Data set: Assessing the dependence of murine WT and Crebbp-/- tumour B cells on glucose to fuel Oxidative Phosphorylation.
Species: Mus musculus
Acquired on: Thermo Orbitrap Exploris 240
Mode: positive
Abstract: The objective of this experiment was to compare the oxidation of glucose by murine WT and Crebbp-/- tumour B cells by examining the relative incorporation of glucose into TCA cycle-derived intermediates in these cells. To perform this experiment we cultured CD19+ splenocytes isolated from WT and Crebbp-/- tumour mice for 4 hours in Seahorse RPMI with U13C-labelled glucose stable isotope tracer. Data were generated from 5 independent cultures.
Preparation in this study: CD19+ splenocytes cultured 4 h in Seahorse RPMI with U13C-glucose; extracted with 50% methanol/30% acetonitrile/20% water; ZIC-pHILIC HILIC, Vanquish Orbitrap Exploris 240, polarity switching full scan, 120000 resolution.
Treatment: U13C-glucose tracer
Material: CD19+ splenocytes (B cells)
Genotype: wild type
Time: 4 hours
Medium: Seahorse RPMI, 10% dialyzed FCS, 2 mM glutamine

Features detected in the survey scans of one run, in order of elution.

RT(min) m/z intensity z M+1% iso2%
15.18 793.767 5.0e4 - - -
15.18 185.114 4.9e4 - - -
15.20 358.919 8.9e5 1 6 -
15.20 698.794 8.5e5 - - -
15.20 674.839 5.7e5 1 14 -
15.20 811.804 4.9e5 1 14 -
15.20 760.794 4.8e5 1 15 -
15.20 862.813 4.8e5 - - -
15.20 658.775 4.6e5 - - -
15.20 720.776 4.1e5 - - -
15.20 747.831 3.6e5 - - -
15.20 780.803 3.4e5 - - -
15.20 354.896 2.2e5 - - -
15.20 804.758 2.2e5 - - -
15.20 844.777 2.1e5 - - -
15.20 843.306 1.7e5 2 51 -
15.20 634.821 1.4e5 - - -
15.20 686.332 1.2e5 2 44 -
15.20 252.025 1.1e5 - - -
15.20 72.759 1.1e5 - - -
15.20 226.994 9.4e4 - - -
15.20 813.776 9.0e4 - - -
15.20 771.785 8.5e4 - - -
15.20 317.916 8.3e4 - - -
15.20 866.758 8.1e4 - - -
15.20 186.957 7.6e4 - - -
15.20 602.349 7.5e4 - - -
15.20 77.206 7.0e4 - - -
15.20 85.221 7.0e4 - - -
15.20 677.313 6.4e4 - - -
15.20 497.856 6.3e4 - - -
15.20 316.188 6.1e4 - - -
15.20 82.090 5.9e4 - - -
15.20 633.350 5.9e4 - - -
15.20 655.332 5.6e4 - - -
15.20 86.537 5.1e4 - - -
15.20 125.071 4.8e4 - - -
15.21 106.972 3.2e5 - - -
15.21 864.786 3.1e5 - - -
15.21 873.804 2.5e5 - - -
15.21 749.803 1.9e5 - - -
15.21 833.786 1.8e5 - - -
15.21 854.296 1.5e5 - - -
15.21 718.803 1.3e5 - - -
15.21 203.085 1.2e5 - - -
15.21 742.758 1.1e5 - - -
15.21 729.794 9.6e4 - - -
15.21 75.201 7.5e4 - - -
15.21 292.909 7.0e4 - - -
15.21 896.288 6.0e4 2 88 -
15.21 552.797 6.0e4 - - -
15.23 782.776 3.5e5 - - -
15.23 234.912 3.3e5 - - -
15.23 707.812 2.6e5 - - -
15.23 274.902 2.2e5 - - -
15.23 789.822 2.1e5 - - -
15.23 764.740 1.9e5 - - -
15.23 791.794 1.8e5 - - -
15.23 166.975 1.6e5 - - -
15.23 875.776 1.3e5 - - -
15.23 448.851 1.3e5 - - -
15.23 802.786 1.2e5 - - -
15.23 539.847 1.1e5 - - -
15.23 168.952 1.0e5 - - -
15.23 666.323 8.2e4 - - -
15.23 781.305 7.9e4 2 62 -
15.23 706.341 7.3e4 - - -
15.23 656.803 6.6e4 - - -
15.23 234.968 6.1e4 - - -
15.23 251.944 5.4e4 - - -
15.23 792.296 5.3e4 - - -
15.23 234.869 5.0e4 - - -
15.23 316.921 4.9e4 - - -
15.23 98.311 4.3e4 - - -
15.24 128.950 7.3e5 - - -
15.24 168.942 2.2e5 - - -
15.24 195.121 1.5e5 - - -
15.24 102.974 9.3e4 - - -
15.24 250.178 8.9e4 - - -
15.24 226.937 7.9e4 - - -
15.24 865.288 7.3e4 - - -
15.24 748.332 7.2e4 - - -
15.24 817.722 6.4e4 - - -
15.24 86.097 6.3e4 - - -
15.24 332.869 4.5e4 - - -
15.24 731.754 3.8e4 - - -
15.26 128.960 9.5e4 - - -
15.26 234.932 5.2e4 - - -
15.30 128.958 1.2e5 - - -
15.32 212.088 9.1e4 - - -
15.32 142.948 4.6e4 - - -
15.32 216.066 4.3e4 - - -
15.33 144.982 3.9e4 - - -
15.35 112.087 9.5e5 - - -
15.37 95.061 7.0e5 - - -
15.40 861.781 7.9e4 - - -
15.40 777.799 7.3e4 - - -
15.40 693.816 5.8e4 - - -
15.40 175.133 5.4e4 - - -
15.40 892.782 5.2e4 - - -
15.40 788.789 4.7e4 - - -
15.40 830.781 4.6e4 - - -
15.40 704.808 4.0e4 - - -
15.41 144.927 7.6e5 - - -
15.41 808.799 1.0e5 - - -
15.41 819.790 9.5e4 - - -
15.41 766.808 7.5e4 - - -
15.41 735.808 6.5e4 - - -
15.41 682.826 6.2e4 - - -
15.41 724.817 6.1e4 - - -
15.41 746.799 4.8e4 - - -
15.43 732.804 1.4e5 - - -
15.43 816.786 1.0e5 - - -
15.43 692.786 1.0e5 - - -
15.43 568.785 9.2e4 - - -
15.43 850.790 8.1e4 - - -
15.43 774.795 5.9e4 - - -
15.43 838.768 5.6e4 - - -
15.43 701.803 4.0e4 - - -
15.43 858.777 3.9e4 - - -
15.43 794.804 3.9e4 - - -
15.44 396.849 3.0e5 - - -
15.44 462.821 2.0e5 - - -
15.44 440.838 1.7e5 - - -
15.44 502.839 1.6e5 - - -
15.44 542.857 1.6e5 - - -
15.44 648.822 1.5e5 - - -
15.44 670.804 1.4e5 - - -
15.44 586.821 1.3e5 - - -
15.44 564.839 1.2e5 - - -
15.44 524.821 8.6e4 - - -
15.44 608.804 8.0e4 - - -
15.44 502.813 7.9e4 - - -
15.44 754.786 7.3e4 - - -
15.44 630.786 6.1e4 - - -
15.44 710.822 5.8e4 - - -
15.44 546.804 5.8e4 - - -
15.44 626.840 5.6e4 - - -
15.44 714.769 5.3e4 - - -
15.44 709.791 5.3e4 - - -
15.44 608.778 4.6e4 - - -
15.46 290.884 7.6e5 - - -
15.46 356.856 4.5e5 - - -
15.46 334.874 3.0e5 - - -
15.46 418.857 1.6e5 - - -
15.46 480.857 1.4e5 - - -
15.46 312.892 9.1e4 - - -
15.46 832.760 9.0e4 - - -
15.46 686.778 8.6e4 - - -
15.46 396.875 8.5e4 - - -
15.46 252.890 7.3e4 - - -
15.46 224.912 6.7e4 - - -
15.46 292.882 5.7e4 - - -
15.46 708.760 5.4e4 - - -
15.46 584.759 5.3e4 - - -
15.46 726.795 5.2e4 - - -
15.46 770.760 4.9e4 - - -
15.48 184.920 6.5e5 - - -
15.48 558.831 1.4e5 - - -
15.48 478.794 1.3e5 - - -
15.48 664.796 1.0e5 - - -
15.48 456.812 9.9e4 - - -
15.48 268.902 8.8e4 - - -
15.48 748.778 8.7e4 - - -
15.48 602.795 8.1e4 - - -
15.48 496.831 7.3e4 - - -
15.48 848.734 6.0e4 - - -
15.48 518.787 5.8e4 - - -
15.48 624.777 5.7e4 - - -
15.48 186.918 5.1e4 - - -
15.48 786.734 4.9e4 - - -
15.48 562.777 4.0e4 - - -
15.49 306.858 4.9e5 - - -
15.49 372.830 2.6e5 - - -
15.49 412.823 1.7e5 - - -
15.49 580.813 1.1e5 - - -
15.49 146.926 1.1e5 - - -
15.49 494.768 1.1e5 - - -
15.49 764.752 9.6e4 - - -
15.49 518.813 9.1e4 - - -
15.49 702.752 7.7e4 - - -
15.49 540.795 6.8e4 - - -
15.49 308.856 6.4e4 - - -
15.49 640.751 4.4e4 - - -
15.49 724.733 4.3e4 - - -
15.49 642.813 4.2e4 - - -
15.51 94.930 9.4e5 - - -
15.51 78.956 9.1e5 - - -
15.51 104.071 7.8e5 - - -
15.51 350.848 2.4e5 - - -
15.51 428.797 1.3e5 - - -
15.51 434.830 1.1e5 - - -
15.51 680.770 9.6e4 - - -
15.51 412.848 8.1e4 - - -
15.51 328.866 8.0e4 - - -
15.51 718.726 7.1e4 - - -
15.51 618.769 6.8e4 - - -
15.51 534.787 6.4e4 - - -
15.51 332.162 6.3e4 - - -
15.51 556.769 4.3e4 - - -
15.51 864.708 4.2e4 - - -
15.51 740.708 4.0e4 - - -
15.52 266.866 8.3e5 - - -
15.52 176.875 6.6e5 - - -
15.52 212.099 2.6e5 - - -
15.52 388.804 1.8e5 - - -
15.52 268.864 1.2e5 - - -
15.52 450.804 1.1e5 - - -
15.52 596.788 1.1e5 - - -
15.52 512.805 7.8e4 - - -
15.52 472.786 7.3e4 - - -
15.52 780.726 7.1e4 - - -
15.52 634.743 6.9e4 - - -
15.52 284.876 5.0e4 - - -
15.52 368.820 4.9e4 - - -
15.52 802.708 4.9e4 - - -
15.52 572.743 4.5e4 - - -
15.52 658.788 3.9e4 - - -
15.52 746.719 3.8e4 - - -
15.54 322.832 4.0e5 - - -
15.54 366.822 2.3e5 - - -
15.54 574.805 1.4e5 - - -
15.54 612.761 1.3e5 - - -
15.54 696.744 1.0e5 - - -
15.54 324.830 9.7e4 - - -
15.54 510.742 9.4e4 - - -
15.54 796.700 8.1e4 - - -
15.54 550.761 6.2e4 - - -
15.54 390.802 4.5e4 - - -
15.54 818.682 4.3e4 - - -
15.55 200.894 6.4e5 - - -
15.55 428.822 8.1e4 - - -
15.55 444.771 8.0e4 - - -
15.55 650.717 6.9e4 - - -
15.55 488.760 6.9e4 - - -
15.55 734.700 6.5e4 - - -
15.55 80.954 6.0e4 - - -
15.55 880.682 5.4e4 - - -
15.55 674.762 4.5e4 - - -
15.55 614.759 4.0e4 - - -
15.57 282.840 8.0e5 1 3 23
15.57 590.779 1.7e5 - - -
15.57 212.090 1.4e5 - - -
15.57 202.892 9.1e4 - - -
15.57 528.779 8.9e4 - - -
15.57 750.674 7.2e4 - - -
15.57 812.674 6.5e4 1 52 55
15.57 460.745 6.4e4 - - -
15.57 266.152 4.8e4 - - -
15.57 834.656 4.3e4 - - -
15.58 96.928 2.5e5 - - -
15.58 628.735 1.4e5 1 15 38
15.58 218.866 1.1e5 - - -
15.58 712.718 9.6e4 1 29 44
15.58 420.752 8.7e4 - - -
15.58 566.735 6.5e4 - - -
15.58 260.858 4.3e4 - - -
15.58 592.777 4.2e4 - - -
15.58 530.777 4.0e4 - - -
15.60 216.868 4.8e5 - - -
15.60 338.806 2.4e5 - - -
15.60 252.049 2.2e5 - - -
15.60 243.981 2.0e5 - - -
15.60 606.753 1.4e5 - - -
15.60 404.778 1.3e5 - - -
15.60 728.692 1.0e5 1 48 44
15.60 744.666 6.1e4 - - -
15.60 560.727 5.7e4 - - -
15.60 234.840 5.5e4 - - -
15.60 608.751 5.3e4 - - -
15.60 100.074 5.0e4 - - -
15.60 706.710 4.7e4 - - -
15.60 690.736 4.6e4 - - -
15.60 462.768 4.1e4 - - -
15.60 679.713 4.0e4 - - -
15.62 298.814 5.5e5 - - -
15.62 194.085 4.5e5 - - -
15.62 314.788 1.5e5 - - -
15.62 398.770 1.3e5 - - -
15.62 198.923 1.1e5 - - -
15.62 460.770 1.0e5 - - -
15.62 544.753 8.6e4 - - -
15.62 622.727 8.3e4 - - -
15.62 526.716 6.3e4 - - -
15.62 666.691 6.0e4 - - -
15.62 766.647 5.8e4 - - -
15.62 276.832 5.5e4 - - -
15.62 376.788 5.1e4 - - -
15.62 400.768 4.7e4 - - -
15.62 370.754 4.6e4 - - -
15.62 288.007 4.5e4 - - -
15.63 300.812 1.7e5 - - -
15.63 232.842 1.3e5 - - -
15.63 212.088 1.3e5 - - -
15.63 644.709 1.2e5 1 20 45
15.63 444.796 1.2e5 - - -
15.63 344.840 1.1e5 - - -
15.63 360.814 1.0e5 - - -
15.63 482.752 8.2e4 - - -
15.63 660.683 7.1e4 - - -
15.63 504.735 6.0e4 - - -
15.63 316.786 5.9e4 - - -
15.63 520.709 4.5e4 - - -
15.63 624.725 4.1e4 - - -
15.63 446.794 4.0e4 - - -
15.65 382.796 2.2e5 - - -
15.65 354.780 1.3e5 - - -
15.65 466.778 1.1e5 - - -
15.65 384.794 6.7e4 - - -
15.65 828.648 6.5e4 1 45 50
15.65 582.708 5.4e4 - - -
15.65 356.778 4.8e4 - - -
15.65 506.797 4.5e4 - - -
15.65 746.664 3.9e4 1 70 -
15.66 277.095 1.2e5 1 13 -
15.66 340.804 7.3e4 - - -
15.66 406.776 4.2e4 - - -
15.68 421.174 3.3e5 1 21 -
15.68 232.040 9.4e4 - - -
15.69 104.071 9.4e5 - - -
15.69 213.101 5.6e4 - - -
15.69 238.891 5.0e4 - - -
15.69 316.815 4.6e4 - - -
15.71 229.199 4.2e4 - - -
15.73 194.085 5.9e5 - - -
15.73 212.088 1.7e5 - - -
15.74 196.878 5.9e4 - - -
15.76 144.927 7.5e5 - - -
15.76 218.860 5.2e4 - - -
15.78 334.874 8.5e4 - - -
15.78 268.902 4.2e4 - - -
15.79 194.085 6.5e5 - - -
15.79 250.892 4.4e5 - - -
15.79 290.884 2.2e5 - - -
15.79 356.856 9.7e4 - - -
15.79 300.841 7.2e4 - - -
15.79 228.007 7.1e4 - - -
15.79 351.132 5.2e4 - - -
15.79 258.852 5.1e4 - - -
15.79 156.945 4.5e4 - - -
15.79 500.870 4.0e4 - - -
15.81 234.870 6.8e4 - - -
15.83 242.878 6.6e4 - - -
15.83 242.911 5.6e4 - - -
15.83 196.938 5.1e4 - - -
15.83 312.892 4.1e4 - - -
15.83 340.882 4.0e4 - - -
15.84 202.886 6.2e4 - - -
15.84 329.005 6.1e4 - - -
15.84 222.917 4.9e4 - - -
15.86 312.026 7.1e4 - - -
15.86 710.221 5.2e4 - - -
15.86 252.890 4.1e4 - - -
15.88 98.071 1.1e5 - - -
15.88 180.904 1.0e5 - - -
15.88 178.903 8.0e4 - - -
15.88 272.033 5.8e4 - - -
15.88 377.997 4.7e4 - - -
15.89 128.954 6.4e5 - - -
15.89 118.086 6.1e5 - - -
15.89 212.099 5.5e5 - - -
15.89 234.918 2.8e5 - - -
15.89 212.103 2.4e5 - - -
15.89 168.946 2.3e5 - - -
15.89 274.910 1.3e5 - - -
15.89 284.867 1.0e5 - - -
15.89 324.860 5.3e4 - - -
15.89 226.904 4.7e4 - - -
15.89 318.900 3.8e4 - - -
15.91 194.085 7.5e5 - - -
15.91 218.896 1.4e5 - - -
15.91 180.964 6.9e4 - - -
15.93 234.923 4.5e4 - - -
15.93 312.900 4.4e4 - - -
15.94 140.972 5.6e4 - - -
15.96 209.069 7.5e4 - - -
15.96 202.918 6.4e4 - - -
15.96 709.792 4.0e4 - - -
15.97 461.139 1.6e5 - - -
15.97 378.872 5.0e4 - - -
16.02 228.196 2.4e5 - - -
16.04 194.085 8.2e5 - - -
16.04 327.008 6.1e4 - - -
16.04 709.935 5.1e4 - - -
16.06 186.912 7.3e4 - - -
16.06 362.023 7.3e4 - - -
16.06 96.064 4.9e4 - - -
16.09 90.091 3.6e5 - - -
16.12 212.090 3.1e5 - - -
16.12 212.082 4.4e4 - - -
16.14 268.893 9.9e4 - - -
16.14 212.138 5.3e4 - - -
16.14 226.937 5.1e4 - - -
16.15 164.930 1.2e5 - - -
16.15 296.052 1.1e5 - - -
16.15 362.898 6.4e4 - - -
16.17 202.922 1.9e5 - - -
16.19 194.085 9.2e5 - - -
16.20 118.086 6.3e5 - - -
16.20 218.949 9.9e4 - - -
